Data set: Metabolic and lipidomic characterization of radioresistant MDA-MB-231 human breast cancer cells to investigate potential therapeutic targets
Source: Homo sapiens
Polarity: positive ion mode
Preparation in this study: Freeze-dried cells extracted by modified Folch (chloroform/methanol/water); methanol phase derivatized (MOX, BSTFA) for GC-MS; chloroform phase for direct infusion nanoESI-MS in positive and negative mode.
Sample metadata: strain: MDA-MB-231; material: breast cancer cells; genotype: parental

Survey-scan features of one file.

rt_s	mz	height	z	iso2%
36	707.5	1.6e4	1	-
36	686.2	1.5e4	-	-
36	590.7	1.5e4	-	-
36	586.2	1.5e4	-	-
36	565.0	1.3e4	-	-
36	745.4	1.2e4	-	-
36	1045.2	1.2e4	-	-
36	1091.9	1.1e4	-	-
36	829.5	1.1e4	-	-
36	896.8	1.7e4	-	-
36	731.9	1.7e4	-	-
36	750.3	1.6e4	-	-
36	685.5	1.4e4	-	-
36	575.9	1.3e4	-	-
36	550.9	1.3e4	-	-
36	677.4	1.2e4	-	-
36	959.8	1.1e4	-	-
36	615.2	2.0e4	-	-
36	832.7	2.0e4	-	-
36	1039.5	1.8e4	-	-
36	582.9	1.8e4	-	-
36	812.2	1.7e4	-	-
36	1039.3	1.7e4	-	-
36	676.1	1.5e4	-	-
36	1071.1	1.5e4	-	-
36	657.2	1.2e4	-	-
36	745.6	1.2e4	-	-
36	976.2	1.2e4	-	-
36	764.6	1.1e4	-	-
36	907.0	1.0e4	-	-
36	1073.2	1.0e4	-	-
36	842.5	9.9e3	-	-
36	749.8	9.7e3	-	-
36	626.2	2.0e4	-	-
36	641.2	2.0e4	-	-
36	706.3	1.9e4	-	-
36	747.7	1.9e4	-	-
36	564.2	1.7e4	-	-
36	806.4	1.6e4	-	-
36	793.4	1.5e4	-	-
36	730.4	1.5e4	-	-
36	676.4	1.4e4	-	-
36	809.2	1.4e4	-	-
36	504.6	1.3e4	-	-
36	646.2	1.2e4	-	-
36	647.9	1.1e4	-	-
36	1087.9	9.9e3	-	-
36	1026.2	9.8e3	-	-
36	1094.4	9.5e3	-	-
36	681.2	9.4e3	-	-
36	690.4	9.3e3	-	-
36	1083.3	1.8e4	-	-
36	807.3	1.7e4	1	-
36	825.2	1.6e4	-	-
36	1042.5	1.5e4	-	-
36	813.6	1.5e4	-	-
36	677.1	1.4e4	-	-
36	756.5	1.4e4	-	-
36	777.2	1.3e4	-	-
36	1082.5	1.3e4	-	-
36	944.5	1.3e4	-	-
36	1168.2	1.3e4	-	-
36	1033.0	1.2e4	-	-
36	1058.8	1.1e4	-	-
36	575.3	1.1e4	-	-
36	634.8	9.7e3	-	-
36	776.9	2.0e4	-	-
36	985.4	2.0e4	-	-
36	627.2	1.8e4	-	-
36	797.1	1.7e4	-	-
36	748.3	1.7e4	-	-
36	1168.4	1.6e4	-	-
36	794.0	1.5e4	-	-
36	831.2	1.4e4	-	-
36	1110.4	1.4e4	-	-
36	629.1	1.4e4	-	-
36	647.2	1.3e4	-	-
36	905.8	1.3e4	-	-
36	791.4	1.3e4	-	-
36	1170.2	1.3e4	-	-
36	1069.1	1.3e4	-	-
36	841.0	1.2e4	-	-
36	702.4	1.1e4	-	-
36	1065.1	1.0e4	-	-
36	1009.9	2.0e4	-	-
36	1037.0	1.8e4	1	-
36	773.5	1.5e4	-	-
36	598.8	1.4e4	-	-
36	958.4	1.4e4	-	-
36	841.4	1.3e4	-	-
36	811.2	1.2e4	-	-
36	601.2	1.2e4	-	-
36	687.0	1.2e4	-	-
36	848.9	1.1e4	-	-
36	631.5	1.0e4	-	-
36	582.6	1.0e4	-	-
37	1038.8	1.7e4	-	-
37	607.8	1.7e4	-	-
37	790.8	1.6e4	-	-
37	598.5	1.3e4	-	-
37	960.0	1.3e4	-	-
37	781.6	1.2e4	-	-
37	671.6	1.1e4	-	-
37	618.5	1.1e4	-	-
37	1055.5	1.0e4	-	-
37	565.2	1.0e4	-	-
37	584.2	9.9e3	-	-
37	702.7	9.7e3	-	-
37	1024.7	9.6e3	-	-
37	585.2	2.0e4	-	-
37	823.6	1.8e4	-	-
37	626.5	1.6e4	-	-
37	750.3	1.6e4	-	-
37	627.4	1.5e4	-	-
37	688.4	1.5e4	-	-
37	1057.0	1.3e4	-	-
37	777.5	1.1e4	-	-
37	755.5	1.0e4	-	-
37	656.8	9.3e3	-	-
37	795.7	2.1e4	-	-
37	797.2	2.1e4	-	-
37	834.7	1.9e4	1	-
37	537.4	1.6e4	-	-
37	537.2	1.6e4	-	-
37	640.1	1.5e4	-	-
37	1041.5	1.5e4	-	-
37	1072.8	1.4e4	-	-
37	1044.0	1.4e4	-	-
37	1072.5	1.3e4	-	-
37	1043.3	1.2e4	-	-
37	1015.4	1.2e4	-	-
37	1008.1	1.1e4	-	-
37	620.9	1.0e4	-	-
37	1086.8	1.0e4	-	-
37	595.9	2.0e4	1	-
37	1056.5	1.9e4	-	-
37	811.9	1.8e4	-	-
37	744.5	1.8e4	-	-
37	812.6	1.7e4	-	-
37	719.6	1.6e4	-	-
37	1034.6	1.5e4	-	-
37	1032.2	1.4e4	1	-
37	624.4	1.4e4	-	-
37	1045.7	1.3e4	-	-
37	701.6	1.3e4	-	-
37	1102.5	1.3e4	-	-
37	704.2	1.3e4	-	-
37	566.5	1.2e4	-	-
37	1053.1	1.1e4	-	-
37	920.7	1.1e4	-	-
37	752.7	1.1e4	-	-
37	1063.3	2.1e4	-	-
37	823.4	1.9e4	-	-
37	623.6	1.7e4	-	-
37	986.4	1.5e4	-	-
37	707.7	1.4e4	-	-
37	531.7	1.4e4	-	-
37	766.3	1.4e4	-	-
37	688.0	1.2e4	-	-
37	724.4	1.2e4	-	-
37	830.6	1.1e4	-	-
37	508.6	2.0e4	-	-
37	775.4	1.9e4	-	-
37	735.6	1.6e4	-	-
37	1035.4	1.6e4	-	-
37	783.9	1.5e4	-	-
37	1015.7	1.4e4	-	-
37	843.8	1.4e4	-	-
37	633.0	1.4e4	-	-
37	895.3	1.4e4	-	-
37	719.2	1.2e4	-	-
37	837.9	1.2e4	-	-
37	945.3	1.2e4	-	-
37	1088.2	1.1e4	-	-
37	600.6	1.1e4	-	-
37	633.8	1.0e4	-	-
37	769.5	1.9e4	-	-
37	643.0	1.6e4	-	-
37	778.5	1.3e4	-	-
37	686.3	1.3e4	-	-
37	643.4	1.2e4	-	-
37	1026.5	1.1e4	-	-
37	1061.8	1.0e4	-	-
37	904.1	9.9e3	-	-
37	596.2	2.1e4	-	-
37	799.0	2.0e4	-	-
37	579.6	1.8e4	-	-
37	815.8	1.7e4	-	-
37	580.9	1.7e4	-	-
37	522.7	1.6e4	-	-
37	648.5	1.4e4	-	-
37	703.9	1.4e4	-	-
37	597.1	1.3e4	-	-
37	677.3	1.3e4	-	-
37	814.0	1.2e4	-	-
37	944.6	1.2e4	-	-
37	1058.2	1.1e4	-	-
37	638.5	9.4e3	-	-
38	824.3	1.5e4	-	-
38	641.6	1.5e4	-	-
38	704.9	1.4e4	-	-
38	1034.0	1.3e4	-	-
38	777.5	1.2e4	-	-
38	679.6	1.2e4	-	-
38	692.3	1.1e4	-	-
38	690.5	1.1e4	-	-
38	782.0	1.1e4	-	-
38	763.8	1.1e4	-	-
38	756.7	1.0e4	-	-
38	780.1	1.0e4	-	-
38	731.6	9.7e3	-	-
38	703.5	2.1e4	-	-
38	1057.4	1.8e4	1	-
38	744.6	1.8e4	-	-
38	808.2	1.5e4	-	-
38	1043.7	1.4e4	-	-
38	1067.8	1.4e4	1	-
38	1040.0	1.3e4	-	-
38	1086.4	1.2e4	-	-
38	750.5	1.2e4	-	-
38	791.1	1.2e4	-	-
38	681.3	1.1e4	-	-
38	484.9	1.0e4	-	-
38	566.9	9.7e3	-	-
38	834.4	1.9e4	-	-
38	792.6	1.9e4	-	-
38	577.3	1.7e4	-	-
38	684.0	1.7e4	-	-
38	580.2	1.4e4	-	-
38	1056.7	1.3e4	1	-
38	728.6	1.3e4	-	-
38	894.7	1.2e4	-	-
38	705.6	1.2e4	-	-
38	1029.1	1.2e4	-	-
38	827.4	1.2e4	-	-
38	630.2	9.8e3	-	-
38	832.4	1.8e4	-	-
38	1033.7	1.8e4	1	-
38	733.2	1.7e4	-	-
38	592.4	1.7e4	-	-
38	623.3	1.5e4	-	-
38	676.0	1.5e4	-	-
38	600.9	1.4e4	-	-
38	1016.5	1.3e4	-	-
38	811.1	1.3e4	-	-
38	597.4	1.2e4	-	-
38	644.2	1.2e4	-	-
38	638.9	1.2e4	-	-
38	642.2	1.1e4	-	-
38	843.4	1.1e4	-	-
38	849.2	1.1e4	-	-
38	1032.5	1.1e4	-	-
38	565.3	1.1e4	-	-
38	840.1	1.1e4	-	-
38	811.5	2.1e4	-	-
38	985.5	2.0e4	-	-
38	823.1	2.0e4	-	-
38	613.3	1.9e4	-	-
38	1033.4	1.9e4	-	-
38	895.5	1.9e4	-	-
38	616.9	1.9e4	1	-
38	809.7	1.8e4	-	-
38	821.5	1.8e4	1	-
38	844.4	1.4e4	-	-
38	754.6	1.4e4	-	-
38	813.3	1.3e4	-	-
38	825.9	1.3e4	-	-
38	575.6	1.3e4	-	-
38	1100.6	1.2e4	-	-
38	703.0	1.2e4	-	-
38	583.0	1.2e4	-	-
38	1094.4	1.2e4	1	-
38	1025.9	1.1e4	-	-
38	982.8	1.1e4	-	-
38	1080.1	1.1e4	1	-
38	898.1	1.0e4	-	-
38	659.2	1.0e4	-	-
38	774.9	2.1e4	-	-
38	772.6	1.9e4	-	-
38	585.3	1.8e4	-	-
38	639.1	1.7e4	-	-
38	625.8	1.6e4	-	-
38	796.8	1.5e4	-	-
38	623.8	1.5e4	-	-
38	844.7	1.5e4	-	-
38	1069.2	1.5e4	1	-
38	780.6	1.4e4	-	-
38	806.6	1.4e4	-	-
38	687.4	1.4e4	-	-
38	1043.0	1.3e4	-	-
38	685.3	1.3e4	-	-
38	504.6	1.3e4	-	-
38	828.3	1.3e4	-	-
38	671.3	1.3e4	-	-
38	1083.8	1.2e4	-	-
38	628.4	1.2e4	-	-
38	716.6	1.1e4	-	-
38	826.9	1.1e4	-	-
38	678.1	1.1e4	-	-
38	691.4	1.1e4	-	-
38	744.9	1.1e4	-	-
38	550.7	9.8e3	-	-
38	1040.4	9.4e3	-	-
38	1169.4	1.8e4	1	-
38	1155.9	1.6e4	1	-
38	835.9	1.5e4	-	-
38	748.7	1.5e4	-	-
38	562.8	1.5e4	-	-
38	798.7	1.5e4	-	-
38	783.3	1.5e4	-	-
38	745.5	1.4e4	-	-
38	537.2	1.4e4	-	-
38	945.0	1.3e4	-	-
38	657.5	1.3e4	-	-
38	1097.6	1.3e4	-	-
38	1087.1	1.3e4	-	-
38	742.5	1.2e4	-	-
38	807.1	1.2e4	-	-
38	672.0	1.1e4	-	-
38	647.5	1.0e4	-	-
38	523.5	1.0e4	-	-
38	720.8	2.1e4	-	-
38	833.4	2.0e4	-	-
38	625.3	2.0e4	-	-
38	747.6	1.9e4	-	-
38	590.6	1.8e4	-	-
38	685.1	1.7e4	1	-
38	772.7	1.6e4	-	-
38	586.4	1.5e4	-	-
38	680.2	1.5e4	1	-
38	624.1	1.5e4	-	-
38	831.8	1.5e4	-	-
38	1060.5	1.4e4	-	-
38	831.2	1.3e4	-	-
38	1130.8	1.3e4	-	-
38	848.4	1.3e4	1	-
38	599.4	1.2e4	-	-
38	1069.6	1.2e4	-	-
38	897.0	1.2e4	-	-
38	1020.8	1.1e4	-	-
38	770.7	1.1e4	-	-
38	1073.2	1.1e4	-	-
38	673.8	1.0e4	-	-
38	1063.7	1.0e4	-	-
38	793.0	1.0e4	-	-
38	646.4	9.4e3	-	-
39	563.4	2.0e4	-	-
39	704.6	1.9e4	-	-
39	794.7	1.8e4	-	-
39	615.3	1.7e4	-	-
39	591.2	1.6e4	-	-
39	744.5	1.5e4	-	-
39	1039.4	1.5e4	1	-
39	606.8	1.5e4	-	-
39	747.0	1.5e4	-	-
39	836.7	1.4e4	1	-
39	794.8	1.3e4	-	-
39	1045.1	1.3e4	-	-
39	687.6	1.3e4	-	-
39	1055.2	1.2e4	1	-
39	987.3	1.2e4	-	-
39	1007.1	1.2e4	-	-
39	615.6	1.2e4	-	-
39	596.3	1.1e4	-	-
39	1024.5	1.1e4	-	-
39	1067.2	1.1e4	-	-
39	533.2	1.1e4	-	-
39	1059.0	1.1e4	-	-
39	827.6	1.1e4	1	-
39	614.1	1.0e4	-	-
39	1130.1	9.8e3	-	-
39	815.6	2.1e4	-	-
39	834.2	1.9e4	-	-
39	748.5	1.8e4	1	-
39	986.7	1.7e4	-	-
39	599.0	1.6e4	-	-
39	985.6	1.6e4	-	-
39	991.4	1.6e4	-	-
39	578.1	1.6e4	-	-
39	579.9	1.6e4	-	-
39	815.8	1.5e4	-	-
39	593.8	1.5e4	-	-
39	655.5	1.4e4	-	-
39	895.6	1.4e4	-	-
39	906.3	1.4e4	-	-
39	644.9	1.4e4	-	-
39	628.8	1.3e4	-	-
39	600.9	1.3e4	-	-
39	780.2	1.2e4	-	-
39	645.2	1.2e4	-	-
39	781.7	1.2e4	-	-
39	910.4	1.2e4	-	-
39	599.0	1.2e4	-	-
39	960.1	1.2e4	-	-
39	639.8	1.2e4	-	-
39	840.4	1.1e4	-	-
39	813.8	1.1e4	-	-
39	837.0	1.1e4	-	-
39	781.3	1.1e4	-	-
39	708.3	1.1e4	-	-
